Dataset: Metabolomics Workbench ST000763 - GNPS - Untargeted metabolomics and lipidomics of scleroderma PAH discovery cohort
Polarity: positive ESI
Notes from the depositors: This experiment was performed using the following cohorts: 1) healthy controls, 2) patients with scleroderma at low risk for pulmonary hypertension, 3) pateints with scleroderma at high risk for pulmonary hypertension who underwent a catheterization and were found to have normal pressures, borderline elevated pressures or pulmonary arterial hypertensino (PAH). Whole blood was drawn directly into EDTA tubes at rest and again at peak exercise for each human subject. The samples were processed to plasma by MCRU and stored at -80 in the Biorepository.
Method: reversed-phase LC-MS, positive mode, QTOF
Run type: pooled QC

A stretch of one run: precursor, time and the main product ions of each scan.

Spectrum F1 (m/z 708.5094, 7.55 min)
708.5105|1.000, 663.4532|0.890, 607.3904|0.477, 551.3289|0.318, 495.2654|0.255, 439.2017|0.058

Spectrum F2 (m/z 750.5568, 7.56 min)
750.5506|1.000, 88.1132|0.241, 663.4515|0.156, 607.3919|0.067, 551.3274|0.038, 495.2601|0.028, 748.1533|0.021, 184.0729|0.012

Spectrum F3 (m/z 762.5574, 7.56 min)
762.5570|1.000, 663.4537|0.385, 607.3915|0.182, 100.1134|0.122, 551.3284|0.108, 495.2655|0.072, 184.0735|0.047, 760.1191|0.022, 439.2023|0.018, 83.0871|0.014

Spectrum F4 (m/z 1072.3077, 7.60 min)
1072.3073|1.000, 371.1008|0.175, 355.0692|0.156, 445.1201|0.128, 1037.2694|0.127, 429.0873|0.108, 503.1075|0.061, 341.0171|0.044, 281.0512|0.042, 519.1398|0.024, 577.1263|0.015, 297.0817|0.012, 266.9993|0.012, 221.0833|0.010, 593.1552|0.008, 223.0631|0.008, 415.0342|0.007, 1021.2344|0.006, 799.1792|0.006, 667.1776|0.005

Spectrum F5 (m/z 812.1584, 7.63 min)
809.6511|1.000, 810.6505|0.957, 184.0728|0.858, 812.1633|0.748, 787.6652|0.661, 788.6701|0.496, 750.5766|0.188, 776.5978|0.186, 777.5953|0.181, 751.5775|0.165, 626.5831|0.141, 652.6003|0.125, 628.5900|0.123, 752.5884|0.087, 627.5789|0.072, 653.6086|0.050, 750.5467|0.047, 586.5985|0.042, 809.5811|0.040, 653.5878|0.038, 185.0750|0.037

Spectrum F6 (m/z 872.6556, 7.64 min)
814.6862|1.000, 872.6494|0.241, 184.0727|0.174, 813.6868|0.067

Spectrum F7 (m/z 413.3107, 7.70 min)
413.3138|1.000, 404.3060|0.246, 162.9457|0.146, 264.2690|0.117, 222.0228|0.103, 100.1114|0.057, 301.1388|0.054, 184.0700|0.049, 162.9560|0.033, 378.3032|0.030, 136.9345|0.024, 281.1862|0.017, 118.9146|0.017, 236.2429|0.016, 101.1193|0.013, 404.3307|0.010, 95.0874|0.010

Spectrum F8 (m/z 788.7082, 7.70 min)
184.0732|1.000, 185.0763|0.393, 770.6612|0.164, 786.1547|0.073, 125.0003|0.050

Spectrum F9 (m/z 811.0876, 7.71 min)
751.5793|1.000, 627.5880|0.711, 184.0726|0.234, 787.6469|0.067, 750.5643|0.062, 786.5980|0.049, 750.5923|0.048, 808.0603|0.031

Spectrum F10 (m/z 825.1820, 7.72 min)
184.0731|1.000, 814.6882|0.989, 813.6816|0.954, 776.5966|0.332, 777.5924|0.235, 819.6519|0.147, 652.5955|0.119, 653.6015|0.118, 185.0748|0.058, 820.1592|0.056, 652.5734|0.047, 766.5393|0.046, 630.6215|0.043, 809.6424|0.038, 810.6562|0.036, 795.6518|0.033, 125.0010|0.033

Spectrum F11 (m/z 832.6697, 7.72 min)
832.6586|1.000, 774.6375|0.276, 670.6344|0.118, 184.0725|0.080, 652.6264|0.059, 691.5996|0.042, 803.1193|0.031, 630.6230|0.024, 773.5065|0.024, 649.5139|0.020, 612.6084|0.020, 282.2781|0.009, 830.0024|0.008

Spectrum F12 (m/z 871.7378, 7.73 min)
813.6835|1.000, 184.0736|0.163, 871.7354|0.145

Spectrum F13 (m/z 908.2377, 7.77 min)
908.2359|1.000, 371.1012|0.209, 355.0699|0.199, 445.1201|0.147, 850.6681|0.122, 429.0887|0.100, 341.0179|0.059, 281.0513|0.058, 267.0003|0.024, 519.1357|0.022, 297.0827|0.019, 223.0639|0.018, 503.1034|0.016, 521.1183|0.010, 184.0724|0.008

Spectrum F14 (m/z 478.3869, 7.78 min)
88.1136|1.000, 418.3296|0.272, 88.0772|0.223, 426.3142|0.081, 461.2783|0.053, 409.3141|0.050, 417.3163|0.047, 418.8383|0.040, 379.2030|0.038, 337.2749|0.036, 281.0468|0.033

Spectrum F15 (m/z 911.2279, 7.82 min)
911.2372|1.000, 852.6733|0.145, 355.0735|0.080, 372.1063|0.077, 371.1010|0.065, 793.6689|0.065, 373.1016|0.064, 357.0714|0.060, 356.0687|0.058, 281.0522|0.048, 446.1219|0.043, 448.1250|0.041, 374.0963|0.040, 447.1179|0.032, 445.1221|0.031, 431.0850|0.030, 282.0567|0.029, 430.0880|0.028, 343.0192|0.024, 556.3342|0.020, 184.0733|0.020, 853.6912|0.020, 811.6876|0.019, 429.0931|0.019, 344.0198|0.019, 264.2729|0.018, 358.0800|0.017, 631.6183|0.017, 342.0228|0.017, 341.0152|0.017, 432.0791|0.016, 266.9977|0.016, 299.0898|0.015, 852.6111|0.015, 297.0811|0.014, 429.0768|0.013

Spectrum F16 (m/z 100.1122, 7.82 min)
55.0577|1.000, 83.0875|0.797, 100.1141|0.673, 53.0419|0.050

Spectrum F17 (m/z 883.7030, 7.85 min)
766.6545|1.000, 825.6521|0.703, 784.6640|0.466, 604.5999|0.449, 264.2680|0.111, 586.5958|0.101, 823.6674|0.080, 622.6109|0.064, 824.6467|0.058, 184.0740|0.058

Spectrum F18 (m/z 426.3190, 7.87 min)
426.3182|1.000, 100.1132|0.144, 162.9463|0.138, 417.3121|0.118, 417.3323|0.060, 262.2486|0.056, 222.0197|0.054, 262.2604|0.035, 264.2725|0.030, 104.1248|0.025, 83.0867|0.020, 118.9211|0.018, 406.3497|0.013, 345.2090|0.012, 86.0959|0.009, 308.2067|0.008, 101.0613|0.007, 91.0551|0.006, 136.9344|0.005

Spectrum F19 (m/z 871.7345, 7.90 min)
813.6846|1.000, 871.7355|0.293, 184.0729|0.156

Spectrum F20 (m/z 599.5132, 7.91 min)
599.5134|1.000, 59.0631|0.224, 231.0996|0.061, 326.2717|0.016, 564.4894|0.014, 564.5163|0.014, 184.0712|0.008

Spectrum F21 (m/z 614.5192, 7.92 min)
579.5249|1.000, 314.2773|0.293, 340.2930|0.260, 341.2958|0.194, 315.2798|0.188, 313.2748|0.149, 339.2901|0.130, 597.5378|0.071, 578.5215|0.038

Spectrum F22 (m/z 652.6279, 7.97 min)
652.6318|1.000, 355.2841|0.227, 435.3444|0.132, 59.0639|0.129, 407.3163|0.116, 379.2851|0.098, 547.4752|0.098, 634.6098|0.092, 355.3144|0.091, 553.5704|0.079, 519.4333|0.070, 337.2783|0.047, 465.4018|0.043, 603.5627|0.041, 339.2913|0.037, 594.5696|0.035, 575.5091|0.032, 553.5536|0.031, 263.2343|0.029, 634.6402|0.028, 617.5588|0.027, 100.1164|0.022, 576.5596|0.021, 519.4505|0.020, 616.5840|0.016, 463.3680|0.014, 236.2389|0.014, 340.2769|0.012, 616.6042|0.011, 250.2546|0.010, 547.4546|0.010, 535.5359|0.010, 409.3130|0.009, 95.0838|0.009

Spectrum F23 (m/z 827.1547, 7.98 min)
827.1574|1.000, 184.0727|0.476, 823.6515|0.171, 767.6022|0.165, 764.5900|0.116, 640.5945|0.100, 797.6223|0.097, 643.6123|0.076, 630.6218|0.059, 641.5850|0.042, 643.5856|0.038, 824.6555|0.036, 797.1056|0.033, 766.5817|0.028, 125.0027|0.025, 823.9828|0.024, 86.0985|0.023, 792.5375|0.019, 618.6047|0.019, 631.6212|0.017, 824.5075|0.014

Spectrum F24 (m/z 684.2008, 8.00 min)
684.2029|1.000, 429.0882|0.353, 341.0176|0.238, 355.0696|0.158, 221.0837|0.076, 207.0318|0.043, 281.0509|0.040, 266.9992|0.033, 400.9841|0.030, 147.0653|0.019, 295.1036|0.016, 489.0594|0.013, 324.9886|0.011, 475.0023|0.011

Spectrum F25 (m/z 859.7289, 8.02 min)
801.6829|1.000, 184.0723|0.176

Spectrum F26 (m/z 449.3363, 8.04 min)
449.3405|1.000, 59.0637|0.745, 419.3153|0.133, 350.3398|0.108, 419.7946|0.044, 306.1847|0.038, 365.1917|0.028

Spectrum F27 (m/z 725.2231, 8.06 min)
643.5280|1.000, 626.6172|0.522, 335.1230|0.361, 725.2194|0.281, 59.0623|0.196, 666.4717|0.180, 608.5873|0.172, 59.0681|0.151

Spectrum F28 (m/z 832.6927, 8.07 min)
832.6819|1.000, 670.6602|0.127, 184.0735|0.072, 652.6478|0.052, 669.6619|0.042, 773.5117|0.031, 649.5156|0.029, 651.6449|0.018, 774.6257|0.015, 185.0757|0.013, 668.6672|0.010, 668.6429|0.008, 772.5878|0.008, 634.6431|0.008, 774.6564|0.007, 814.6865|0.006, 650.6459|0.005, 691.5876|0.005, 100.1136|0.005

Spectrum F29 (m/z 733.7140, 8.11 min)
733.7203|1.000, 628.6028|0.853, 616.6078|0.314, 88.1137|0.258, 646.6158|0.255, 634.6071|0.254, 184.0717|0.221, 313.2771|0.153, 445.3640|0.103, 610.5958|0.101, 314.2723|0.099, 592.5670|0.097, 341.3021|0.087, 429.3800|0.085, 185.0794|0.082, 421.3252|0.079, 262.2536|0.075, 250.2505|0.065, 429.3580|0.064, 264.2662|0.060, 646.6387|0.057, 420.3305|0.054, 477.3086|0.054, 634.5786|0.051, 477.3641|0.045, 715.6132|0.044, 598.5858|0.040, 548.3399|0.038, 278.2841|0.034, 430.3822|0.034, 488.4349|0.027

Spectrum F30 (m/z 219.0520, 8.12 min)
98.9765|1.000, 159.0340|0.358, 158.9953|0.226, 54.9904|0.050, 71.9541|0.046

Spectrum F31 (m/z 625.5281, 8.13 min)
625.5341|1.000, 59.0631|0.145, 607.6144|0.077, 370.1192|0.019, 100.1127|0.013, 257.1135|0.009

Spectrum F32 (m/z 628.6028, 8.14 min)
411.3451|1.000, 628.5974|0.843, 439.3775|0.629, 262.2523|0.169, 264.2691|0.150, 593.5408|0.134, 383.3147|0.066, 611.5396|0.040, 610.5908|0.039, 183.1725|0.035, 467.4102|0.034, 340.2882|0.033, 341.3010|0.030

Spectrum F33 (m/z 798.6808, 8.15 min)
780.6678|1.000, 618.6192|0.384, 739.5693|0.166, 600.6066|0.136, 184.0739|0.117, 264.2665|0.106, 250.2539|0.068, 602.6145|0.048, 636.6317|0.047, 391.2841|0.033, 738.5849|0.032

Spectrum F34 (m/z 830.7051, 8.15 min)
830.7005|1.000, 812.6869|0.524, 650.6380|0.178, 668.6560|0.134, 632.6213|0.111, 184.0729|0.095, 649.6308|0.038, 631.6195|0.033, 823.6762|0.030, 822.7184|0.026, 264.2691|0.024, 265.2715|0.024, 648.6300|0.023

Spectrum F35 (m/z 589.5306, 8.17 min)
589.5235|1.000, 370.3571|0.980, 369.3568|0.293, 572.4813|0.259, 59.0614|0.222

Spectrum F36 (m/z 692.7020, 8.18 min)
593.5977|1.000, 310.3116|0.184, 327.3349|0.168, 309.3322|0.097, 59.0622|0.057, 577.5020|0.043, 577.5218|0.038, 184.0723|0.035, 430.3725|0.033, 657.6180|0.030

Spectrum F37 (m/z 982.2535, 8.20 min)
982.2518|1.000, 371.1016|0.175, 355.0701|0.165, 445.1199|0.141, 429.0899|0.089, 341.0177|0.066, 281.0504|0.047, 519.1450|0.032, 266.9981|0.023, 223.0634|0.020, 503.1070|0.020, 297.0815|0.020, 521.1313|0.012, 415.0352|0.012, 593.1454|0.008, 147.0661|0.008, 878.7057|0.007, 207.0317|0.006

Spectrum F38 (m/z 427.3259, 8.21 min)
427.3283|1.000, 418.3211|0.258, 264.2701|0.112, 162.9472|0.093, 222.0196|0.044, 136.9335|0.024, 295.2116|0.022, 118.9191|0.022, 100.1148|0.017, 166.0624|0.016, 286.1890|0.015, 86.0973|0.013, 184.0745|0.012, 104.1126|0.011

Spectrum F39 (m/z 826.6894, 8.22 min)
815.6996|1.000, 184.0737|0.282, 778.6041|0.266, 654.6130|0.120

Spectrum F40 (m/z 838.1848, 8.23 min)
778.6061|1.000, 654.6162|0.639, 779.6094|0.334, 838.1818|0.206, 655.6212|0.117
